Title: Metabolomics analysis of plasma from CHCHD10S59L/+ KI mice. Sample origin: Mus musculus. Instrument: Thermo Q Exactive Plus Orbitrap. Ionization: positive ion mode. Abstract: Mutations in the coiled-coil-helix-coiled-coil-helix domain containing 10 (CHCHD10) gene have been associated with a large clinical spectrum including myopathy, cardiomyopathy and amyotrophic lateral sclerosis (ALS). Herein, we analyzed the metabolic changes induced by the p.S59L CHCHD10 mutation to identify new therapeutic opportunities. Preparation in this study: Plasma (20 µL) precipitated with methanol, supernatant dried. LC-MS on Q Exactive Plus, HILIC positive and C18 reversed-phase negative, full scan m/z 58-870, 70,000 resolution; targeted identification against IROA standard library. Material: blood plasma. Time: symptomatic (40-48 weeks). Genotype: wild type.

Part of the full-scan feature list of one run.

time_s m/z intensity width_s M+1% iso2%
367 624.849 5.8e5 5 - -
367 82.946 3.4e5 8 - -
367 327.117 5.1e5 5 - -
367 488.874 8.0e5 8 - -
367 799.834 2.7e5 5 - -
367 354.896 2.4e5 8 - -
368 61.041 5.8e5 3 - -
368 364.122 1.5e6 6 - -
369 61.041 5.6e5 2 - -
369 86.061 4.4e5 1 - -
370 302.197 3.8e5 6 19 -
370 194.118 3.6e5 5 - -
371 112.076 4.7e5 13 - -
371 86.061 5.2e5 2 - -
371 713.289 2.6e5 4 34 -
371 267.117 1.9e6 5 12 5
371 623.319 1.0e6 4 - -
371 645.301 4.9e5 4 35 10
371 584.329 4.5e5 3 - -
371 281.905 3.1e5 5 - -
372 601.337 6.7e5 3 32 8
372 624.322 2.9e5 4 26 -
372 583.326 1.3e6 4 - -
372 167.093 5.2e5 6 - -
372 270.065 3.9e5 5 - -
373 173.056 2.8e5 2 - -
374 378.008 2.5e5 3 - -
374 266.056 2.0e6 2 6 5
374 288.038 9.5e5 2 7 5
374 310.020 7.0e5 2 8 -
374 206.024 4.0e5 2 - -
374 141.066 3.6e5 3 - -
375 346.026 2.0e6 5 11 -
375 288.218 4.2e5 2 15 -
375 549.989 3.5e5 5 19 -
375 59.061 3.4e5 8 - -
375 414.014 2.6e5 5 - -
376 103.055 1.9e6 6 10 -
376 74.061 5.3e5 18 - -
376 112.076 4.5e5 2 - -
376 149.060 3.3e5 6 16 -
376 482.001 2.7e5 6 - -
376 248.126 5.7e5 15 16 -
376 278.038 2.6e5 5 16 -
377 118.066 5.0e5 7 11 -
377 230.064 7.9e5 2 - -
377 211.069 3.3e5 2 - -
378 186.161 2.4e5 3 - -
378 123.100 3.2e5 19 - -
378 289.101 2.6e5 3 19 -
378 577.413 2.6e5 2 38 -
379 362.242 3.7e5 3 19 -
379 102.128 3.2e5 35 - -
379 267.171 2.5e5 5 16 -
379 252.075 1.7e6 3 13 -
379 312.108 9.5e5 3 16 -
379 295.202 3.3e5 2 22 -
380 61.041 6.4e5 11 - -
380 317.184 3.7e5 2 23 -
380 432.323 3.3e5 2 24 -
380 191.082 2.7e5 3 - -
380 282.230 9.0e5 2 15 -
380 181.109 6.1e5 2 12 -
380 112.076 5.0e5 6 - -
380 196.145 4.7e5 2 13 -
380 158.118 4.4e5 4 7 -
380 237.197 4.2e5 2 19 -
380 194.118 4.0e5 8 - -
380 130.159 3.6e5 36 - -
380 479.303 3.4e5 3 43 -
380 158.154 3.7e5 34 - -
380 60.045 4.4e5 38 - -
380 152.107 2.5e5 2 - -
381 305.094 6.7e5 2 13 -
381 167.118 5.8e5 2 13 -
381 124.087 5.3e5 17 10 -
381 309.108 5.3e5 3 - -
381 113.071 4.7e5 3 - -
381 85.065 3.1e5 1 - -
381 283.112 1.7e6 2 13 6
381 364.122 4.3e5 3 16 -
381 194.118 4.2e5 5 - -
381 129.103 4.0e5 2 - -
381 86.061 6.1e5 21 - -
381 184.170 3.0e5 19 - -
381 130.123 3.1e5 3 - -
382 128.071 1.8e6 117 - -
382 83.061 1.3e6 39 - -
382 234.111 2.4e5 19 - -
382 223.142 6.2e5 4 12 -
382 173.079 4.9e5 24 - -
382 136.112 8.1e5 10 11 -
382 176.129 3.4e5 3 11 -
382 424.115 2.5e5 2 - -
384 555.295 3.7e5 5 30 -
384 140.071 2.4e5 4 - -
384 230.064 9.5e5 3 9 -
384 211.070 4.9e5 3 - -
384 218.920 3.8e5 11 - -
384 319.151 2.5e5 2 - -
385 237.158 5.0e5 4 13 -
385 70.066 3.9e5 21 - -
386 112.076 4.8e5 8 - -
386 100.113 2.5e5 37 - -
386 618.440 2.7e5 4 47 -
388 497.348 1.2e6 4 28 -
388 543.428 4.5e5 4 39 -
388 74.097 1.4e6 37 - -
388 59.061 4.2e5 17 - -
388 86.097 2.7e5 7 - -
389 364.122 5.1e5 3 - -
390 216.923 1.1e6 12 3 -
390 230.064 8.9e5 3 8 -
390 80.949 6.6e5 7 - -
390 211.069 3.7e5 3 - -
390 246.207 7.9e5 3 15 -
390 150.078 7.8e5 3 7 -
391 449.373 3.0e5 3 24 -
392 232.116 5.4e5 5 - -
392 492.252 3.0e5 3 32 -
392 475.366 1.2e6 3 31 5
392 545.444 3.7e5 5 38 -
393 210.134 2.4e5 4 - -
394 312.041 1.3e6 5 - -
394 74.061 4.6e5 14 - -
394 314.281 3.3e5 3 18 -
394 329.143 3.2e5 4 17 -
394 397.131 2.6e5 4 - -
395 185.165 1.4e6 3 10 -
396 273.218 2.5e5 3 - -
397 246.207 1.1e6 3 15 -
398 115.124 2.4e5 38 - -
398 567.239 1.4e6 8 28 -
398 158.964 4.0e5 7 - -
399 151.085 2.9e5 3 - -
399 116.108 7.9e5 3 8 -
399 545.444 3.6e5 4 37 -
400 86.061 5.6e5 17 - -
400 360.227 6.5e5 6 18 -
401 172.095 1.2e6 7 8 -
401 338.245 1.6e6 7 20 3
401 70.066 3.6e5 11 - -
401 421.342 4.7e5 3 31 -
402 362.021 2.9e5 4 - -
402 226.046 1.6e6 4 10 -
402 119.050 5.6e5 5 9 -
402 72.082 1.2e6 36 5 -
402 112.076 5.2e5 17 - -
402 59.061 3.9e5 10 - -
402 136.076 1.6e6 5 - -
402 114.067 3.6e5 18 - -
403 165.055 1.4e6 5 9 -
403 123.045 7.0e5 5 8 -
403 147.044 3.4e5 5 12 -
403 242.926 2.5e5 2 - -
404 242.020 4.9e5 2 9 -
404 258.900 2.9e5 2 - -
404 264.845 2.6e5 2 - -
405 257.994 7.8e5 3 11 14
406 123.928 2.4e5 1 - -
407 208.014 1.3e6 6 - -
407 61.041 4.3e5 2 - -
407 210.012 2.4e5 5 - -
407 79.990 3.2e5 2 - -
408 459.775 7.3e5 6 - -
408 216.064 6.5e5 9 10 -
408 280.819 4.8e5 9 - -
408 711.660 2.7e5 6 - -
409 291.851 1.7e6 6 - -
409 210.883 8.4e5 6 - -
409 358.836 4.2e5 11 - -
409 109.917 2.6e5 4 - -
409 794.619 2.0e6 5 20 -
409 126.921 5.0e5 6 - -
409 61.041 4.7e5 1 - -
409 378.806 2.4e5 5 - -
409 712.655 1.6e6 5 11 -
409 630.691 6.2e5 5 - -
409 798.615 5.1e5 6 - -
409 546.729 1.7e6 5 7 15
409 526.759 1.0e6 9 - -
409 694.683 2.9e5 10 - -
409 282.817 2.9e5 10 - -
409 534.702 2.5e5 8 - -
410 74.061 3.3e5 9 - -
410 209.888 2.9e5 5 - -
410 796.617 1.5e6 6 15 -
410 442.797 7.5e5 11 - -
410 714.653 5.1e5 6 13 23
410 610.721 5.0e5 9 - -
410 188.069 4.9e5 8 - -
410 61.041 4.7e5 2 - -
410 79.990 3.2e5 3 - -
410 778.645 2.6e5 9 - -
411 83.061 8.4e5 2 - -
411 274.874 2.0e6 12 - -
411 276.872 4.5e5 12 - -
411 528.757 3.6e5 11 - -
411 122.939 3.2e5 3 - -
411 114.032 4.6e5 1 - -
